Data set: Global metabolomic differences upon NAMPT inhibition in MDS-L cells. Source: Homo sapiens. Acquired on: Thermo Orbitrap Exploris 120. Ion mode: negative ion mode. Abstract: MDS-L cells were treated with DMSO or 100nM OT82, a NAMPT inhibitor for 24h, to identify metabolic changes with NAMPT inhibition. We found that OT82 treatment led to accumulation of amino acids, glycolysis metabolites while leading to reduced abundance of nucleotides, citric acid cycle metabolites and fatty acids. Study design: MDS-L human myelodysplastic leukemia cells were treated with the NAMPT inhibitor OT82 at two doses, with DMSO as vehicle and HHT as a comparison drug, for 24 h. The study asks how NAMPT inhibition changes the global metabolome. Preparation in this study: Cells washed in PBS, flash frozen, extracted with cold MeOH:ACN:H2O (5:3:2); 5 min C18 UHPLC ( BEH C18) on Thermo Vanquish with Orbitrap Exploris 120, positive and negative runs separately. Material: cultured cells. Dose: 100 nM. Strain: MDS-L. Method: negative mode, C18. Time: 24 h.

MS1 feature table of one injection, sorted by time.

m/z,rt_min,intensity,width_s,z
286.974,3.85,3.5e4,8,-
300.103,3.86,3.0e4,8,-
260.976,3.86,9.2e4,13,-
258.913,3.86,4.1e4,18,-
244.095,3.87,4.7e4,2,-
380.935,3.87,2.9e4,10,-
174.947,3.87,1.9e5,16,-
133.014,3.87,1.1e5,19,-
132.900,3.87,7.4e4,7,-
411.348,3.87,3.6e4,2,-
177.903,3.87,3.2e4,13,-
208.935,3.87,3.0e4,7,-
401.302,3.87,2.9e4,6,-
135.895,3.87,1.6e5,10,-
199.170,3.87,1.4e5,2,-
143.916,3.87,3.4e4,7,-
173.009,3.87,3.2e4,12,-
424.898,3.87,3.0e4,7,-
342.895,3.88,5.4e4,9,-
78.959,3.88,3.7e5,18,-
282.958,3.88,1.2e5,14,-
137.892,3.88,5.3e4,8,-
336.887,3.89,1.0e5,15,-
196.904,3.89,6.6e4,10,-
297.244,3.89,6.1e4,12,-
320.914,3.89,5.2e4,10,-
260.892,3.89,5.2e4,16,-
339.003,3.89,5.1e4,11,-
299.259,3.89,4.0e4,5,-
205.160,3.89,2.6e4,9,-
213.186,3.89,5.6e4,5,-
318.891,3.89,3.8e4,19,-
340.872,3.89,2.9e4,23,-
95.025,3.90,1.2e5,59,-
356.846,3.90,4.6e4,21,-
191.020,3.90,4.1e4,15,-
462.854,3.90,2.5e4,8,-
273.883,3.90,8.2e4,18,-
227.202,3.90,7.8e4,11,-
200.955,3.90,5.4e4,33,-
456.846,3.91,5.3e4,13,-
156.925,3.91,2.6e4,18,-
198.918,3.91,8.1e4,16,-
358.869,3.91,5.5e4,15,-
316.854,3.91,1.0e5,16,1
176.895,3.91,6.2e4,12,-
118.952,3.92,4.0e4,19,-
298.932,3.92,8.9e4,18,-
434.864,3.92,4.4e4,11,-
436.813,3.93,4.6e4,17,-
192.911,3.93,2.2e5,20,-
478.828,3.93,3.5e4,9,-
274.887,3.94,4.3e4,20,-
350.860,3.94,4.1e4,12,-
476.805,3.94,3.2e4,9,-
314.905,3.95,9.1e4,14,-
194.946,3.95,9.1e4,16,-
236.887,3.96,1.1e5,22,-
274.872,3.96,5.7e4,14,-
336.878,3.96,3.1e4,16,-
88.988,3.96,8.0e4,18,-
161.100,3.96,6.7e4,14,-
118.927,3.96,1.8e5,4,-
338.836,3.96,4.9e4,18,-
96.960,3.97,2.3e5,3,-
176.936,3.97,9.2e4,16,-
76.970,3.97,3.9e4,33,-
438.761,3.97,2.8e4,19,-
216.928,3.98,1.9e5,17,-
197.895,3.98,7.5e4,15,-
372.808,3.98,3.1e4,9,-
178.973,3.98,1.6e5,22,-
136.962,3.98,4.4e4,21,-
214.859,4.00,1.2e5,15,-
318.802,4.01,4.7e4,19,-
96.960,4.01,2.3e5,3,-
316.844,4.01,2.9e4,16,-
295.831,4.02,1.6e5,13,-
296.829,4.02,5.1e4,12,-
154.928,4.03,6.2e4,13,-
316.779,4.03,2.7e4,12,-
217.854,4.03,2.4e5,16,-
296.820,4.03,9.1e4,13,-
292.837,4.03,6.9e4,11,-
218.852,4.04,5.9e4,16,-
272.820,4.04,3.9e4,15,-
99.009,4.04,2.7e4,3,-
154.928,4.05,5.3e4,10,-
96.960,4.05,2.0e5,1,-
316.890,4.05,8.4e4,22,-
95.980,4.05,3.2e4,19,-
82.954,4.05,3.1e4,23,-
96.960,4.07,2.1e5,3,-
256.846,4.08,1.1e5,24,-
257.846,4.09,2.6e4,17,-
118.927,4.09,1.5e5,28,-
174.947,4.09,1.1e5,10,-
94.030,4.11,3.0e4,22,-
106.041,4.17,1.5e5,6,-
121.030,4.17,6.5e4,5,-
268.942,4.23,2.5e4,16,-
106.041,4.24,1.8e5,8,-
116.972,4.24,1.2e5,15,-
109.041,4.24,1.2e5,6,-
223.020,4.24,3.7e4,8,-
376.907,4.24,2.7e4,6,-
164.978,4.24,2.6e4,8,-
392.938,4.24,3.3e4,7,-
124.002,4.24,3.1e4,8,-
142.020,4.25,1.2e5,11,1
228.932,4.25,3.2e4,8,-
368.977,4.26,3.8e4,12,-
89.024,4.28,1.1e5,9,-
240.947,4.29,3.2e4,17,-
109.041,4.30,1.0e5,4,-
127.040,4.33,3.4e4,1,-
96.960,4.33,1.3e5,4,-
121.030,4.34,7.3e4,4,-
94.030,4.36,2.8e4,6,-
115.051,4.37,1.1e5,19,-
96.960,4.39,1.3e5,5,-
147.959,4.40,1.3e5,8,-
109.041,4.40,1.1e5,5,-
106.041,4.41,1.3e5,8,-
65.015,4.42,1.6e5,13,-
96.960,4.44,1.2e5,2,-
89.024,4.44,1.1e5,7,-
86.025,4.44,1.1e5,15,-
121.030,4.45,8.1e4,5,-
115.051,4.45,1.3e5,6,-
94.030,4.45,3.1e4,17,-
93.021,4.46,1.0e5,1,-
75.009,4.47,1.4e5,12,-
125.036,4.47,3.0e4,36,-
107.025,4.47,2.8e4,5,-
127.040,4.49,3.4e4,3,-
96.960,4.50,1.2e5,3,-
93.021,4.50,1.1e5,6,-
113.024,4.51,6.1e4,15,-
120.032,4.51,9.7e4,1,-
113.036,4.51,6.8e4,20,-
124.040,4.52,7.8e4,36,-
96.960,4.53,1.2e5,2,-
118.927,4.53,8.7e4,14,-
96.960,4.54,1.1e5,1,-
109.041,4.55,1.0e5,5,-
97.041,4.56,1.1e5,28,-
127.040,4.56,3.1e4,2,-
121.030,4.57,8.1e4,6,-
127.040,4.59,3.0e4,2,-
121.030,4.61,8.4e4,2,-
121.030,4.65,8.3e4,3,-
109.041,4.67,8.1e4,3,-
124.040,4.67,6.9e4,2,-
94.030,4.69,3.2e4,10,-
109.041,4.70,7.8e4,4,-
87.045,4.70,5.9e4,50,-
127.040,4.71,3.5e4,6,-
121.030,4.71,8.4e4,3,-
127.040,4.75,3.0e4,5,-
109.041,4.75,7.0e4,2,-
162.893,4.76,1.4e5,9,-
121.030,4.76,8.4e4,3,-
124.040,4.78,7.8e4,9,-
97.041,4.79,1.0e5,8,-
109.041,4.79,8.7e4,2,-
127.040,4.83,3.1e4,2,-
118.927,4.84,8.8e4,6,-
109.041,4.84,7.9e4,6,-
97.041,4.84,1.0e5,2,-
87.009,4.84,8.1e4,14,-
121.030,4.85,8.7e4,2,-
97.041,4.86,1.0e5,1,-
118.927,4.86,9.1e4,3,-
166.994,4.88,8.9e4,31,-
127.040,4.88,3.4e4,3,-
97.041,4.90,1.1e5,2,-
118.927,4.91,7.8e4,5,-
94.030,4.91,3.5e4,6,-
124.040,4.92,7.2e4,5,-
127.040,4.94,3.0e4,3,-
124.040,4.97,7.1e4,4,-
127.040,4.98,3.2e4,1,-
